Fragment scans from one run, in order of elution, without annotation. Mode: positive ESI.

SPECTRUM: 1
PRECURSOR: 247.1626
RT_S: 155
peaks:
(172.1409,1000) (197.1224,831) (215.1440,732) (210.1274,718) (169.1162,563) (111.9791,211)

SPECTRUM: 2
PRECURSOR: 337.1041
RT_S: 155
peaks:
(114.0827,1000) (286.0841,424) (217.0895,364)

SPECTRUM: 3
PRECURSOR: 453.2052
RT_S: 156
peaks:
(451.2165,1000) (393.2060,276) (348.1403,125) (195.1236,122) (168.1087,120) (281.1187,112) (332.1527,112) (171.1380,104) (451.1187,104) (317.1257,94)
(406.1658,86) (221.0015,84) (375.1798,76) (205.0126,63) (367.0887,63) (448.0481,63) (223.0954,61) (304.0894,45) (450.9975,31) (432.9498,29)

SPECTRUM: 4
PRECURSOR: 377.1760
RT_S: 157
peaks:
(377.1732,1000) (150.0629,106) (331.1739,97) (181.0525,89) (375.0771,56)

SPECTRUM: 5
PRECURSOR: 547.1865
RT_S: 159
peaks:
(337.1020,1000) (233.0783,250) (387.1326,163) (338.1035,160) (233.0584,113) (289.0140,103) (415.2607,88) (229.0082,80) (167.0693,72) (175.1131,69)
(365.1376,68) (174.0664,65) (390.1777,65) (337.0107,64) (372.0562,58) (309.1266,56) (300.0522,53) (336.9706,46) (390.2516,45) (339.0626,43)
(232.2747,37) (545.1749,35) (211.0912,23) (216.0503,23)

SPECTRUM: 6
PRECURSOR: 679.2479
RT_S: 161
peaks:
(365.1327,1000) (337.1064,620) (366.1293,302) (677.2758,153) (337.0590,150) (164.0830,119) (265.2918,103) (317.1302,103) (367.1520,100) (338.0316,91)
(633.1648,91) (196.1554,86) (290.0559,86) (365.0594,86) (193.0280,84) (481.2513,82) (304.1087,81) (677.3278,79) (338.0965,76) (163.0714,70)
(339.1774,70) (338.0714,69) (585.2050,69) (365.0050,65) (597.9861,60) (641.0447,60) (615.3041,50) (383.1848,45)

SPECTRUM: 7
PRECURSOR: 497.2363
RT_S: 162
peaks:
(497.2304,1000) (495.2403,988) (495.1057,148) (184.0700,139) (271.0403,119) (133.0954,111) (185.0435,102) (199.0558,96) (495.3034,90) (185.0098,80)
(437.2437,80) (347.1018,76) (281.1730,68) (181.0790,55) (337.1182,53) (337.0428,51) (493.7758,27)

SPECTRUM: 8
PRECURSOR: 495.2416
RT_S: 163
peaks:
(495.2417,1000) (437.2263,187) (317.1405,163) (175.0678,154) (337.0464,152) (169.0544,149) (255.1190,145) (189.0547,134) (318.1279,134) (207.0392,119)
(144.0621,114) (341.1115,114) (438.2114,114) (163.0498,108) (317.1096,108) (353.1344,108) (163.0620,105) (237.0135,105) (297.1161,105) (251.0946,103)
(155.0936,101) (460.2932,101) (218.1482,99) (151.0370,97) (313.0927,94) (437.1846,94) (181.0444,92) (450.1302,88)

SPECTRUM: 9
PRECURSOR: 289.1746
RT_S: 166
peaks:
(196.1296,1000) (197.1209,828) (168.1513,753) (184.1708,742) (257.1539,742) (125.0854,720) (85.0336,678) (151.0753,624) (129.1050,613) (230.1674,570)
(91.0551,537) (240.1113,495) (259.0576,495) (195.1012,473) (173.1120,452) (191.1279,430) (239.1255,430) (133.0694,419) (287.1480,366) (230.0154,333)
(257.1303,312) (150.1264,290) (252.1122,215)

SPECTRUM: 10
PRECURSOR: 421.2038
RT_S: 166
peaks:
(421.2015,1000) (290.1630,105) (216.0783,98) (163.9870,94) (163.0771,91) (237.0564,82) (238.9839,81) (302.1033,75) (208.1034,70) (107.0544,65)
(188.0882,64) (405.1597,60) (234.1240,58) (219.0984,57) (375.1956,48) (293.1161,45) (133.0829,43) (303.0845,34) (139.0344,27)

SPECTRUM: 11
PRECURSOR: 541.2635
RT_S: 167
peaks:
(539.2704,1000) (181.0505,223) (539.1833,141) (236.1517,102) (479.2830,91) (286.0655,90) (307.0738,90) (179.1053,83) (283.1234,83) (337.0985,83)
(343.1119,76) (369.0881,76) (502.3379,76) (338.1742,74) (344.0833,74) (285.2600,73) (303.1246,73) (169.0541,71) (524.2888,62) (325.9821,59)
(375.1740,59) (478.2239,59) (325.1564,56) (497.2159,56) (378.1477,54) (418.2186,46) (340.1060,37) (511.2633,37)

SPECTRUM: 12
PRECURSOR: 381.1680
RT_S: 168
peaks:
(381.1705,1000) (363.1468,428) (345.1341,348) (99.0754,158) (363.1124,158) (190.0968,122) (379.1946,120) (125.1001,118) (364.1793,114) (337.1199,105)
(235.1294,103) (299.1314,103) (110.0784,97) (163.0785,97) (245.0430,93) (259.0785,74) (345.0934,68) (289.1877,59) (189.9868,51) (346.1322,49)
(348.7874,49) (363.0746,49) (139.0492,25)

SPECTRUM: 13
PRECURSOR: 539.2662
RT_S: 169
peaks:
(539.2670,1000) (181.0519,172) (325.1019,160) (265.1440,105) (109.0658,99) (481.2220,98) (321.2402,93) (230.1413,90) (383.1276,86) (209.0702,84)
(283.2548,83) (365.1222,81) (507.4963,74) (211.1132,71) (368.1339,71) (341.1070,64) (275.1453,59) (313.0604,59) (337.0634,59) (270.1875,58)
(537.2717,58) (337.0869,56) (484.2656,55) (253.1158,53) (367.1450,53) (380.1573,49) (481.2616,49) (299.0442,44)

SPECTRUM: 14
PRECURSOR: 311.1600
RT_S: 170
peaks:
(281.0275,1000) (309.2071,908) (275.1430,759) (258.1377,712) (189.1195,678) (106.0838,609) (257.1376,563) (139.0433,552) (237.0938,506) (249.9727,506)
(135.1174,494) (140.0553,494) (199.1593,494) (252.2430,471) (187.1135,437) (217.0923,368) (247.1509,149)

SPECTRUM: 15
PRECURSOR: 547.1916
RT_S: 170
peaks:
(337.1050,1000) (338.1071,451) (233.0764,367) (223.1448,131) (181.0445,124) (204.1564,105) (457.2617,104) (531.2676,104) (335.1472,102) (281.0772,89)
(230.9965,88) (307.1425,88) (167.0768,86) (161.0477,80) (181.0718,78) (251.1384,77) (339.1069,77) (383.1537,77) (263.1210,75) (349.1092,75)
(349.0244,72) (318.1252,69) (313.1628,65) (340.1243,62) (261.0908,59) (387.1227,56) (415.1816,54) (336.9884,53)

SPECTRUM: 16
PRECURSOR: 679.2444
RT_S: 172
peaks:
(365.1357,1000) (337.1104,641) (337.0733,466) (366.1493,250) (367.1340,200) (181.0571,151) (185.1395,132) (551.3257,130) (366.0598,118) (130.1613,109)
(109.0648,107) (547.2951,105) (205.0515,99) (364.1305,99) (365.0493,95) (199.0769,89) (369.1541,87) (429.2467,87) (338.1724,85) (387.2478,85)
(565.1743,82) (397.1884,80) (314.1640,76) (317.2184,76) (343.0847,76) (415.1002,76) (368.1425,74) (676.4171,74)

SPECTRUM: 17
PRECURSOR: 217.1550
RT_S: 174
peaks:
(217.1576,1000) (114.1282,253) (168.0993,129) (85.0219,120) (125.0922,54)

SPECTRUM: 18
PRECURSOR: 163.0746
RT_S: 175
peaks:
(163.0718,1000) (105.0358,281) (106.0390,252)

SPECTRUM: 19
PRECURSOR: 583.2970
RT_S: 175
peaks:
(583.3041,1000) (267.1640,524) (337.1104,393) (268.1687,386) (313.0900,221) (318.9619,218) (323.2188,209) (253.0788,203) (233.0208,199) (313.0187,199)
(249.0972,193) (181.0244,178) (321.1026,178) (321.1368,178) (227.1372,166) (540.2357,163) (285.1382,153) (485.2569,153) (285.1080,147) (477.1554,141)
(565.1686,138) (338.1056,135) (419.1606,135) (566.2859,132) (581.2656,132) (581.3051,132) (365.0986,126) (93.0364,123)

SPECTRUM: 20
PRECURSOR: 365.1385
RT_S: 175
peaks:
(365.1404,1000) (131.1026,80) (327.1584,71) (123.1191,64) (179.1123,64) (347.2182,58) (340.1388,53) (133.0522,51) (163.0846,51) (251.0276,48)
(345.1246,47) (309.1805,42) (363.2324,42) (327.1179,41) (349.1727,37) (285.1093,34) (243.1081,33) (363.1665,33) (313.1039,25) (271.1587,16)

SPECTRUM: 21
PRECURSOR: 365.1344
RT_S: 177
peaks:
(137.0647,1000) (237.1078,888) (277.0562,875) (327.1444,875) (121.0265,800) (167.0779,788) (347.1841,687) (363.1176,687) (163.0255,638) (307.1369,625)
(261.1037,563) (203.0978,550) (211.1280,538) (349.1617,525) (275.1233,500) (195.0672,475) (236.0435,413) (295.1396,400) (363.2014,400) (313.0939,375)
(283.9992,325) (137.9314,313) (291.1469,263)

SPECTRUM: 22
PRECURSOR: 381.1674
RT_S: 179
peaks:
(381.1660,1000) (189.0681,214) (177.0881,204) (364.1539,185) (99.0428,172) (135.0798,165) (356.2009,147) (157.0638,140) (320.1064,137) (363.1410,135)
(290.0895,127) (362.1738,125) (201.0688,120) (345.1504,120) (212.0987,110) (346.1457,110) (196.1197,97) (327.1308,97) (364.2030,87) (379.1329,65)
(360.2939,45) (345.1219,30)

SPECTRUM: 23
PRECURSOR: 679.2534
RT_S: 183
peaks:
(365.1334,1000) (337.1052,724) (366.1340,318) (338.1093,236) (367.2162,141) (337.0225,107) (367.1662,104) (339.1110,75) (209.0948,65) (131.0891,64)
(338.0703,61) (393.1369,61) (363.2067,58) (369.1054,52) (227.1471,51) (253.0933,50) (560.2682,50) (179.1134,49) (336.1583,49) (239.1284,48)
(409.9830,48) (82.0894,47) (507.3156,47) (384.3093,45) (181.0483,44) (236.1194,44) (159.1210,43) (341.2306,43)

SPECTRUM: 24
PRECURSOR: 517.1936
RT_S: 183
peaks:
(211.0997,1000) (212.0920,382) (307.1483,309) (211.0678,196) (241.1421,160) (89.0622,143) (307.0849,137) (499.2150,132) (440.2050,119) (102.9809,111)
(337.0993,100) (229.1473,98) (453.1526,96) (515.1689,92) (374.0825,90) (199.1398,83) (207.1350,83) (261.0999,79) (503.2504,79) (459.2177,77)
(309.1758,66) (361.0186,62) (515.2601,58) (481.1636,53) (503.2868,47) (281.1032,45) (367.1624,43) (305.0651,40)

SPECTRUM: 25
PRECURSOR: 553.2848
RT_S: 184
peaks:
(553.2803,1000) (507.2726,156) (365.1450,137) (218.1755,129) (307.1203,102) (135.0387,100) (551.2959,99) (551.1259,94) (231.1069,91) (551.3256,91)
(203.1086,85) (291.1080,85) (193.0636,84) (96.0991,79) (499.1783,79) (215.1103,76) (309.1057,76) (317.1342,76) (258.2221,74) (146.9970,71)
(285.0347,71) (235.0981,70) (289.1272,67) (89.0633,65) (311.1869,65) (336.0477,64) (339.1576,64) (309.1708,62)

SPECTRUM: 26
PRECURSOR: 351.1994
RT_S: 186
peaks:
(189.1165,1000) (133.0851,826) (134.0820,497) (166.0697,449) (227.2067,383) (199.1222,353) (195.0960,329) (217.1002,329) (320.1658,317) (165.0965,299)
(332.1801,287) (349.1297,281) (289.1378,269) (151.0032,263) (232.9995,263) (307.0536,227) (169.0409,210) (333.1895,204) (274.1575,198) (89.0631,192)
(175.0930,192) (289.7883,114)

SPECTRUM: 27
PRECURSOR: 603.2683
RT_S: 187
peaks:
(415.1599,1000) (263.0808,284) (227.0620,178) (245.0599,171) (416.1666,157) (246.0724,54) (433.1679,46) (417.1769,44) (434.1768,43) (417.1561,31)
(209.0382,28) (264.0656,26) (435.1751,26) (365.0818,24) (365.1199,23) (416.0886,23) (245.0226,23) (241.0772,22) (433.1183,21) (149.0281,21)
(281.0822,21) (375.1136,19) (406.1859,19) (167.0637,19) (233.1230,19) (299.0386,17) (398.1442,16) (261.0441,16)

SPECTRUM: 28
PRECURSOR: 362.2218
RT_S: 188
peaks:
(133.0871,1000) (163.0742,624) (164.0751,463) (177.1129,364) (89.0640,234) (221.1364,223) (134.0904,219) (131.0715,191) (199.1248,169) (283.1749,160)
(179.0021,151) (327.2064,150) (137.0452,146) (135.0921,132) (300.2133,128) (328.0519,112) (176.0915,111) (90.0634,109) (162.9669,103) (134.0559,89)
(311.1880,84) (235.1554,82) (251.1572,82) (179.1000,80) (284.1634,73) (328.2309,66) (161.0411,62) (285.1170,61)

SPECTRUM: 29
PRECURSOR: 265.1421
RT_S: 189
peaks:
(265.1385,1000) (229.1411,194) (249.1122,123) (182.1506,84) (221.0046,76) (181.0867,69) (145.0992,64) (248.1640,62) (235.0968,60) (249.0837,56)
(189.1665,53) (221.1119,50) (230.1446,50) (137.0551,46) (209.1243,45)

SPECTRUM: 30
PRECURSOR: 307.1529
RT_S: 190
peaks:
(307.1489,1000) (301.0644,220) (76.0444,159) (305.0841,130) (245.1182,98) (262.1441,96) (145.0536,94) (238.0511,90) (272.0910,82) (292.2171,76)
(290.1500,69) (273.1764,61) (273.1454,57)

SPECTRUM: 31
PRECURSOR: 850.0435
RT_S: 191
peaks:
(808.0079,1000) (675.9734,264) (808.9822,151) (635.9791,148) (141.0892,135) (353.1944,123) (807.8763,120) (318.9512,117) (536.1437,115) (269.1557,114)
(808.8057,112) (227.8995,110) (808.0641,107) (459.0267,104) (220.0232,100) (236.9583,100) (361.9295,98) (269.9354,96) (369.9284,95) (221.1146,93)
(583.9694,92) (609.1974,92) (339.9129,90) (495.2592,90) (169.0882,89) (193.1195,86) (413.1615,86) (189.1082,84)

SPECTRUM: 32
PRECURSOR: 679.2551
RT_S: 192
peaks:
(365.1343,1000) (337.1020,544) (366.1383,274) (337.0645,95) (338.1165,77) (365.0599,60) (109.0670,49) (365.0173,48) (337.0093,46) (402.2764,43)
(243.0993,41) (216.0153,39) (145.0634,38) (181.0502,37) (331.1306,36) (367.1919,35) (319.1608,35) (181.0116,34) (309.1283,34) (492.2774,34)
(183.0874,34) (95.0798,33) (261.9000,33) (338.1485,33) (366.0605,33) (351.2008,33) (125.0591,32) (167.0720,32)

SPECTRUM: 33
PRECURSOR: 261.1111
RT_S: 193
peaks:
(183.1433,1000) (225.1561,647) (103.0305,438) (123.0817,438) (139.1087,379) (143.0894,353) (222.0018,333) (109.1027,320) (200.2399,320) (259.2588,288)
(116.0769,281) (225.1308,268) (94.0747,255) (203.1913,157) (165.1295,131) (251.0783,105)

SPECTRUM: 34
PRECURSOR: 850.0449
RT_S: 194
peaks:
(807.9906,1000) (809.0032,227) (808.9655,170) (219.1317,155) (543.9567,142) (675.9857,142) (236.1434,129) (121.0955,128) (270.1686,126) (272.1453,126)
(291.9462,124) (288.1416,122) (689.3756,118) (486.2332,116) (247.1100,113) (393.1886,109) (807.8800,109) (423.9834,107) (452.9545,107) (563.9676,107)
(627.9793,107) (99.0464,104) (111.0840,104) (206.9920,104) (432.0480,104) (433.2279,104) (495.9356,102) (847.3835,102)

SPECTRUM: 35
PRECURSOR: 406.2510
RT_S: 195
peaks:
(133.0884,1000) (89.0622,692) (133.0564,498) (177.1138,456) (80.0567,304) (233.0756,278) (283.1656,240) (96.0514,230) (163.0640,220) (177.0585,214)
(214.0517,204) (105.0369,201) (132.9883,178) (208.0672,175) (167.0564,165) (353.1988,165) (181.0365,159) (195.1234,149) (406.2521,149) (290.2053,146)
(369.2045,142) (321.2227,139) (134.0912,136) (223.1266,136) (149.0424,133) (372.2165,129) (390.1968,123) (317.1762,117)

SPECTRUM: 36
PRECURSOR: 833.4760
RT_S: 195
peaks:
(833.4637,1000) (154.0885,102) (311.1606,86) (549.1578,83) (209.1223,81) (526.3322,81) (194.0826,80) (272.1761,80) (337.1369,80) (385.2100,78)
(181.0458,77) (831.2559,75) (305.1837,73) (481.2756,72) (292.1275,71) (262.0919,69) (253.1320,67) (303.1878,67) (471.2647,67) (351.1923,66)
(105.0495,64) (429.1465,64) (453.0846,64) (606.1757,64) (297.1829,63) (309.1336,62) (511.2646,62) (531.3188,62)

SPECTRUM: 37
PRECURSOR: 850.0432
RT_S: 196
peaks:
(850.0483,1000) (808.0026,724) (807.9680,697) (847.4540,370) (808.9708,320) (181.0369,237) (807.8685,223) (675.9116,216) (263.1489,188) (563.9539,179)
(835.5166,177) (167.1155,175) (523.9423,172) (248.1642,156) (477.2643,154) (366.1941,149) (847.3977,143) (568.7819,140) (569.2675,138) (627.2269,138)
(847.2988,138) (107.0495,133) (675.9924,133) (705.2792,133) (848.4619,131) (160.0519,129) (134.0985,126) (549.1667,126)

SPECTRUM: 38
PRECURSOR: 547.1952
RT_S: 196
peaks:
(337.1028,1000) (181.0511,197) (338.1112,161) (233.0798,141) (185.0871,88) (343.1014,34) (339.1283,33) (199.0617,33) (335.1722,33) (338.0676,32)
(527.1782,24) (354.0835,23) (339.0900,23) (527.2372,23) (344.0829,22) (180.9957,22) (234.0765,20) (371.2003,19) (337.0122,19) (338.1723,19)
(269.0750,18) (340.0084,18) (233.1117,18) (321.1206,18) (274.0264,17) (308.1292,17) (457.1658,17) (344.1093,16)

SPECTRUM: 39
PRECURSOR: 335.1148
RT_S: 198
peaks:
(105.0357,1000) (230.0648,930) (267.0518,426) (285.0618,389) (160.9895,229) (197.0078,158) (249.0358,158) (106.0377,130) (215.0165,123) (225.0535,119)
(207.0543,116) (149.0583,111) (286.0495,111) (268.0555,103) (333.1906,103) (231.0581,92) (263.1714,92) (315.2289,88) (151.0656,81) (231.0896,81)
(316.1260,79) (142.1230,75) (214.0457,74) (118.9948,70) (248.0600,68) (105.0723,66) (167.0529,62) (211.1135,60)

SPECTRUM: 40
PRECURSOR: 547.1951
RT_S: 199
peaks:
(337.1053,1000) (338.1077,222) (233.0788,167) (199.0526,25) (336.9977,25) (83.0540,24) (452.1685,19) (513.2920,19) (339.1113,19) (296.1577,19)
(279.1104,19) (311.2148,18) (231.1587,18) (235.0478,17) (122.0155,17) (204.0759,16) (160.9956,16) (545.2821,16) (322.1142,16) (189.1281,15)
(234.0892,15) (259.1293,15) (338.0584,15) (339.0782,15) (176.1358,14) (216.9686,14) (295.1139,13) (211.0558,13)

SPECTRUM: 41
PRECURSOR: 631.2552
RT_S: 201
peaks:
(181.0502,1000) (253.1365,240) (343.1057,181) (289.1565,151) (235.1388,144) (325.0781,141) (157.0872,115) (343.0625,108) (199.0679,102) (217.1251,91)
(289.0946,80) (231.1693,78) (182.0549,77) (189.1237,74) (271.1523,72) (127.0763,70) (213.1389,70) (295.1684,69) (344.1344,69) (147.1195,66)
(143.0728,65) (187.0802,63) (373.2491,62) (81.0334,60) (507.3134,60) (149.0692,59) (200.0750,58) (219.1091,58)

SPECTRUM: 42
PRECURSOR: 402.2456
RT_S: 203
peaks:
(402.2460,1000) (233.0801,161) (349.2070,104) (163.0605,103) (296.1069,92) (399.2288,92) (310.1608,82) (181.0435,81) (231.0948,81) (400.1473,81)
(293.1992,78) (299.0360,78) (314.1290,78) (165.0948,76) (245.1561,76) (368.2388,75) (258.1689,72) (400.3073,69) (197.0825,68) (300.1628,68)
(247.0377,64) (307.1288,64) (327.1416,62) (385.1229,62) (400.0549,60) (172.9640,58) (386.1588,58) (295.1945,57)

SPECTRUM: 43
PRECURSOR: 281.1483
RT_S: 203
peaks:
(178.9881,1000) (98.0648,926) (121.0398,911) (105.0339,881) (155.1482,821) (245.1206,806) (254.0733,776) (274.0904,776) (263.1589,761) (127.0772,702)
(99.0763,687) (191.1746,687) (253.0570,627) (141.1319,612) (155.1014,597) (219.1191,597) (263.2258,567) (153.0919,553) (199.1652,522) (240.1434,478)
(264.1601,478) (223.0886,448) (233.0990,358) (231.1440,179)

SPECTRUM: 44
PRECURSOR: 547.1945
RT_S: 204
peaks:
(337.1051,1000) (338.1099,190) (233.0764,108) (339.1113,46) (335.1869,34) (338.0694,27) (336.9933,27) (337.0255,26) (234.0686,22) (291.1514,16)
(335.1225,16) (183.0729,16) (241.1494,16) (234.0443,15) (223.0624,14) (545.0887,14) (234.0904,13) (203.1172,13) (371.1289,13) (161.1338,12)
(147.0906,12) (299.0668,12) (477.2221,11) (338.1716,11) (197.0933,11) (341.1073,11) (496.2621,11) (181.0356,11)

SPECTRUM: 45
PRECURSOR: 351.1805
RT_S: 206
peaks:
(235.0927,1000) (85.0700,547) (323.9865,525) (159.1127,489) (308.2367,460) (349.1227,423) (164.0804,416) (107.0818,380) (318.1524,350) (320.1299,343)
(149.0660,321) (334.1792,321) (94.0759,314) (173.0481,307) (209.1190,307) (315.1610,277) (249.0214,270) (209.0716,226) (277.1036,219) (349.2053,219)
(279.1363,204) (271.2199,182) (271.1866,117) (293.1306,117)

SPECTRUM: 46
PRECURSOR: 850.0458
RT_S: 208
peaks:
(807.9796,1000) (850.0354,340) (809.0048,197) (675.9792,172) (265.1350,150) (195.0924,135) (305.0107,119) (165.0919,116) (485.2052,108) (247.1522,105)
(187.1140,102) (386.1117,101) (251.1630,95) (229.0896,90) (279.0931,89) (323.1892,89) (429.1866,86) (167.0771,85) (373.2382,83) (675.6811,82)
(589.3076,81) (237.0929,80) (243.1807,80) (125.0595,79) (641.3745,78) (97.0943,75) (153.0784,75) (183.1012,73)

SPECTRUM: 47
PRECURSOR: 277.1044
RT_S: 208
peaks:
(277.1052,1000) (173.0172,49) (217.0739,43) (258.1165,42) (178.0955,35) (250.9539,34) (249.0487,34) (248.0869,31) (254.0607,31) (229.9884,30)
(233.1476,30) (149.0217,25) (259.1273,21) (274.2271,18) (274.8240,13) (236.1395,11)

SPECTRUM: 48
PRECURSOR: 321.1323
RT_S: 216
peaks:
(321.1338,1000) (125.1002,123) (287.1377,121) (181.0334,96) (283.1928,92) (168.1519,85) (211.1249,84) (265.2588,84) (162.0709,80) (254.1564,79)
(147.1111,68) (304.2307,68) (317.1286,68) (319.2254,63) (319.1051,55) (196.0798,48) (202.0494,46) (275.0416,44)

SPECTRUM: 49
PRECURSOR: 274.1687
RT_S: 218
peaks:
(233.0969,1000) (274.1678,485) (210.0482,233) (255.1672,142) (97.0623,125) (256.1883,125) (237.1673,123) (197.1149,105) (251.0911,103) (231.1703,93)
(235.8335,61) (238.9012,61) (234.0612,27)

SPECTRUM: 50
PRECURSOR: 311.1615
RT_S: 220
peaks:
(311.1592,1000) (147.0435,242) (148.0545,167) (165.0605,163) (209.1171,147) (293.1574,133) (247.1404,119) (121.0301,118) (309.1837,93) (99.0856,83)
(272.2495,76) (234.8108,75) (194.1403,73) (268.0527,73) (257.1852,72) (178.1621,71) (183.1104,71) (207.1043,71) (97.0667,68) (275.1502,68)
(189.0199,65) (265.1459,64) (275.1250,64) (248.1346,62) (295.1986,53) (239.7279,46) (209.1530,32) (166.0448,28)

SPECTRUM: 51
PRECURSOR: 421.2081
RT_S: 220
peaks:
(149.0630,1000) (98.9855,803) (180.9913,348) (421.2095,341) (419.1894,321) (211.1054,244) (402.2674,231) (323.0493,221) (173.0625,201) (401.1808,201)
(292.1711,181) (167.0378,177) (367.2149,174) (160.0827,171) (273.1999,164) (349.1959,161) (149.0175,157) (180.9697,157) (261.1368,154) (255.1651,147)
(309.9777,147) (335.1921,147) (315.2281,141) (245.1489,134) (265.1321,134) (215.1395,130) (305.0941,130) (211.0836,124)

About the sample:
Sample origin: Homo sapiens
Mass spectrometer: maXis
Clinical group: deceased
Treatment: decomposition of donor body outdoors
Method: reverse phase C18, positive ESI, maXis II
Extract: 80% methanol
Material: skin swab
Dataset: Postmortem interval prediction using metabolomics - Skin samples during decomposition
